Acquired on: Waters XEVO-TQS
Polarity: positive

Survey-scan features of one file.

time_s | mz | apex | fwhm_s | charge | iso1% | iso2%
46 | 159.238 | 2.2e6 | 37 | - | - | -
46 | 157.381 | 2.2e6 | 8 | - | - | -
46 | 161.671 | 2.1e6 | 16 | - | - | -
46 | 218.345 | 2.1e6 | 12 | - | - | -
46 | 176.528 | 2.0e6 | 10 | - | - | -
46 | 218.473 | 2.0e6 | 12 | - | - | -
46 | 55.616 | 1.9e6 | 10 | - | - | -
46 | 73.869 | 1.5e6 | 10 | - | - | -
46 | 175.055 | 1.5e6 | 14 | - | - | -
46 | 139.257 | 1.4e6 | 18 | - | - | -
46 | 73.998 | 1.4e6 | 10 | - | - | -
46 | 73.805 | 1.3e6 | 16 | - | - | -
48 | 59.972 | 5.9e7 | 14 | - | - | -
48 | 59.779 | 5.6e7 | 14 | - | - | -
48 | 59.715 | 5.4e7 | 16 | - | - | -
48 | 59.651 | 4.9e7 | 16 | - | - | -
48 | 59.587 | 4.2e7 | 14 | - | - | -
48 | 60.420 | 2.0e7 | 12 | - | - | -
48 | 58.947 | 1.9e7 | 14 | - | - | -
48 | 58.819 | 1.5e7 | 16 | - | - | -
48 | 60.484 | 7.8e6 | 12 | - | - | -
48 | 61.188 | 7.5e6 | 12 | - | - | -
48 | 61.124 | 7.5e6 | 12 | - | - | -
48 | 198.878 | 6.6e6 | 16 | - | - | -
48 | 176.016 | 3.4e6 | 14 | - | - | -
48 | 176.336 | 3.4e6 | 14 | - | - | -
48 | 176.785 | 2.7e6 | 47 | - | - | -
48 | 161.543 | 2.6e6 | 10 | - | - | -
48 | 337.127 | 2.3e6 | 43 | - | - | -
48 | 55.873 | 2.3e6 | 10 | - | - | -
48 | 74.126 | 2.1e6 | 16 | - | - | -
48 | 218.025 | 1.9e6 | 37 | - | - | -
48 | 73.741 | 1.8e6 | 8 | - | - | -
48 | 181.651 | 1.7e6 | 31 | - | - | -
48 | 117.867 | 1.7e6 | 20 | - | - | -
48 | 145.405 | 1.4e6 | 22 | - | - | -
48 | 219.305 | 1.4e6 | 24 | - | - | -
50 | 60.036 | 5.9e7 | 14 | - | - | -
50 | 59.331 | 2.0e7 | 12 | - | - | -
50 | 59.395 | 1.9e7 | 12 | - | - | -
50 | 59.011 | 1.9e7 | 16 | - | - | -
50 | 59.139 | 1.9e7 | 14 | - | - | -
50 | 58.627 | 1.2e7 | 14 | - | - | -
50 | 60.804 | 8.0e6 | 14 | - | - | -
50 | 60.612 | 7.2e6 | 14 | - | - | -
50 | 60.676 | 7.0e6 | 16 | - | - | -
50 | 158.149 | 6.9e6 | 37 | - | - | -
50 | 58.499 | 6.3e6 | 16 | - | - | -
50 | 157.509 | 5.7e6 | 20 | - | - | -
50 | 158.405 | 4.8e6 | 14 | - | - | -
50 | 175.632 | 3.4e6 | 16 | - | - | -
50 | 175.760 | 3.3e6 | 12 | - | - | -
50 | 58.370 | 2.7e6 | 10 | - | - | -
50 | 56.001 | 2.4e6 | 12 | - | - | -
50 | 172.622 | 2.4e6 | 10 | - | - | -
50 | 214.823 | 2.3e6 | 14 | - | - | -
50 | 188.824 | 2.2e6 | 65 | - | - | -
50 | 182.164 | 2.2e6 | 29 | - | - | -
50 | 215.143 | 2.0e6 | 22 | - | - | -
50 | 217.512 | 1.9e6 | 18 | - | - | -
50 | 219.369 | 1.6e6 | 31 | - | - | -
50 | 171.085 | 1.5e6 | 12 | - | - | -
50 | 161.992 | 1.3e6 | 10 | - | - | -
52 | 175.824 | 4.8e6 | 16 | - | - | -
52 | 161.735 | 1.8e6 | 18 | - | - | -
52 | 215.207 | 1.8e6 | 39 | - | - | -
52 | 205.153 | 1.6e6 | 18 | - | - | -
52 | 187.927 | 1.2e6 | 20 | - | - | -
54 | 218.985 | 3.0e6 | 20 | - | - | -
54 | 118.252 | 2.2e6 | 37 | - | - | -
54 | 219.113 | 2.2e6 | 8 | - | - | -
54 | 205.217 | 1.5e6 | 12 | - | - | -
54 | 177.745 | 1.4e6 | 18 | - | - | -
56 | 140.026 | 9.6e6 | 14 | - | - | -
56 | 158.982 | 2.3e6 | 12 | - | - | -
56 | 337.191 | 1.9e6 | 16 | - | - | -
56 | 158.918 | 1.8e6 | 10 | - | - | -
56 | 219.049 | 1.5e6 | 22 | - | - | -
58 | 139.962 | 9.3e6 | 12 | - | - | -
58 | 139.898 | 8.8e6 | 12 | - | - | -
58 | 139.642 | 8.0e6 | 14 | - | - | -
58 | 140.154 | 7.4e6 | 14 | - | - | -
58 | 140.218 | 6.8e6 | 12 | - | - | -
58 | 139.706 | 6.5e6 | 12 | - | - | -
58 | 155.780 | 2.1e6 | 10 | - | - | -
58 | 155.908 | 1.5e6 | 8 | - | - | -
60 | 99.807 | 4.4e6 | 10 | - | - | -
60 | 99.743 | 4.1e6 | 8 | - | - | -
60 | 159.110 | 2.1e6 | 10 | - | - | -
62 | 159.302 | 2.8e6 | 18 | - | - | -
62 | 140.474 | 2.1e6 | 16 | - | - | -
64 | 196.444 | 1.7e6 | 24 | - | - | -
64 | 214.567 | 1.6e6 | 20 | - | - | -
66 | 61.124 | 7.2e6 | 18 | - | - | -
66 | 143.420 | 3.8e6 | 22 | - | - | -
66 | 87.191 | 3.2e6 | 77 | - | - | -
66 | 86.678 | 2.5e6 | 20 | - | - | -
66 | 214.759 | 2.1e6 | 43 | - | - | -
66 | 182.292 | 1.7e6 | 27 | - | - | -
68 | 59.779 | 5.4e7 | 14 | - | - | -
68 | 60.100 | 4.8e7 | 16 | - | - | -
68 | 59.715 | 4.3e7 | 14 | - | - | -
68 | 59.587 | 3.5e7 | 14 | - | - | -
68 | 60.356 | 3.5e7 | 14 | - | - | -
68 | 59.523 | 2.7e7 | 14 | - | - | -
68 | 59.459 | 1.9e7 | 14 | - | - | -
68 | 59.395 | 1.8e7 | 14 | - | - | -
68 | 61.060 | 7.9e6 | 12 | - | - | -
68 | 60.804 | 7.8e6 | 14 | - | - | -
68 | 111.079 | 7.5e6 | 14 | - | - | -
68 | 181.523 | 6.7e6 | 14 | - | - | -
68 | 111.143 | 6.0e6 | 37 | - | - | -
68 | 60.548 | 5.8e6 | 12 | - | - | -
68 | 61.188 | 5.7e6 | 16 | - | - | -
68 | 60.740 | 5.7e6 | 18 | - | - | -
68 | 198.942 | 5.2e6 | 16 | - | - | -
68 | 181.587 | 5.2e6 | 14 | - | - | -
68 | 199.390 | 5.1e6 | 18 | - | - | -
68 | 149.952 | 3.1e6 | 37 | - | - | -
68 | 175.760 | 2.7e6 | 8 | - | - | -
68 | 188.568 | 2.7e6 | 12 | - | - | -
68 | 110.567 | 2.5e6 | 67 | - | - | -
68 | 162.312 | 2.2e6 | 16 | - | - | -
68 | 215.335 | 1.8e6 | 22 | - | - | -
68 | 73.998 | 1.8e6 | 16 | - | - | -
70 | 59.651 | 4.2e7 | 14 | - | - | -
70 | 59.331 | 2.2e7 | 14 | - | - | -
70 | 59.075 | 2.2e7 | 14 | - | - | -
70 | 58.627 | 1.7e7 | 14 | - | - | -
70 | 60.932 | 8.6e6 | 14 | - | - | -
70 | 60.676 | 6.4e6 | 14 | - | - | -
70 | 60.612 | 6.3e6 | 16 | - | - | -
70 | 111.399 | 5.5e6 | 14 | - | - | -
70 | 58.434 | 5.2e6 | 10 | - | - | -
70 | 111.271 | 4.9e6 | 43 | - | - | -
70 | 197.341 | 4.0e6 | 12 | - | - | -
70 | 142.780 | 3.7e6 | 24 | - | - | -
70 | 176.208 | 3.5e6 | 14 | - | - | -
70 | 142.715 | 3.4e6 | 20 | - | - | -
70 | 56.321 | 3.0e6 | 12 | - | - | -
70 | 217.961 | 2.9e6 | 10 | - | - | -
70 | 178.257 | 2.9e6 | 35 | - | - | -
70 | 188.760 | 2.5e6 | 43 | - | - | -
70 | 174.223 | 2.5e6 | 41 | - | - | -
70 | 178.001 | 2.3e6 | 16 | - | - | -
70 | 144.124 | 2.2e6 | 24 | - | - | -
70 | 117.419 | 1.6e6 | 10 | - | - | -
70 | 180.307 | 1.5e6 | 27 | - | - | -
72 | 60.036 | 5.3e7 | 16 | - | - | -
72 | 58.883 | 2.2e7 | 14 | - | - | -
72 | 59.203 | 2.1e7 | 14 | - | - | -
72 | 59.267 | 1.8e7 | 14 | - | - | -
72 | 58.691 | 1.6e7 | 16 | - | - | -
72 | 60.420 | 1.4e7 | 14 | - | - | -
72 | 58.499 | 7.1e6 | 16 | - | - | -
72 | 111.207 | 6.5e6 | 16 | - | - | -
72 | 199.134 | 6.3e6 | 16 | - | - | -
72 | 198.814 | 5.6e6 | 16 | - | - | -
72 | 142.908 | 5.3e6 | 22 | - | - | -
72 | 199.262 | 5.3e6 | 22 | - | - | -
72 | 110.951 | 5.2e6 | 18 | - | - | -
72 | 184.149 | 4.9e6 | 43 | - | - | -
72 | 110.887 | 4.9e6 | 16 | - | - | -
72 | 142.844 | 4.7e6 | 20 | - | - | -
72 | 111.335 | 4.6e6 | 45 | - | - | -
72 | 183.829 | 4.1e6 | 45 | - | - | -
72 | 143.164 | 4.0e6 | 18 | - | - | -
72 | 110.631 | 3.9e6 | 90 | - | - | -
72 | 143.484 | 3.8e6 | 16 | - | - | -
72 | 111.463 | 3.7e6 | 35 | - | - | -
72 | 142.587 | 3.5e6 | 18 | - | - | -
72 | 143.548 | 2.7e6 | 14 | - | - | -
72 | 162.376 | 2.5e6 | 14 | - | - | -
72 | 117.867 | 2.4e6 | 29 | - | - | -
72 | 117.931 | 2.3e6 | 59 | - | - | -
72 | 173.839 | 2.3e6 | 43 | - | - | -
72 | 149.632 | 2.2e6 | 45 | - | - | -
72 | 216.872 | 2.1e6 | 14 | - | - | -
72 | 214.695 | 2.0e6 | 18 | - | - | -
72 | 214.887 | 1.8e6 | 59 | - | - | -
72 | 143.804 | 1.8e6 | 37 | - | - | -
72 | 97.182 | 1.7e6 | 24 | - | - | -
72 | 177.617 | 1.6e6 | 24 | - | - | -
74 | 110.823 | 6.6e6 | 14 | - | - | -
74 | 217.256 | 5.6e6 | 12 | - | - | -
74 | 184.021 | 5.0e6 | 41 | - | - | -
74 | 184.597 | 4.8e6 | 10 | - | - | -
74 | 184.341 | 4.8e6 | 37 | - | - | -
74 | 194.971 | 4.8e6 | 33 | - | - | -
74 | 195.099 | 4.4e6 | 20 | - | - | -
74 | 195.292 | 4.4e6 | 6 | - | - | -
74 | 195.035 | 4.4e6 | 14 | - | - | -
74 | 196.700 | 3.9e6 | 43 | - | - | -
74 | 183.765 | 3.9e6 | 18 | - | - | -
74 | 217.128 | 3.7e6 | 8 | - | - | -
74 | 217.192 | 3.7e6 | 16 | - | - | -
74 | 184.533 | 3.5e6 | 35 | - | - | -
74 | 195.356 | 3.5e6 | 16 | - | - | -
74 | 194.907 | 3.3e6 | 16 | - | - | -
74 | 195.164 | 3.3e6 | 35 | - | - | -
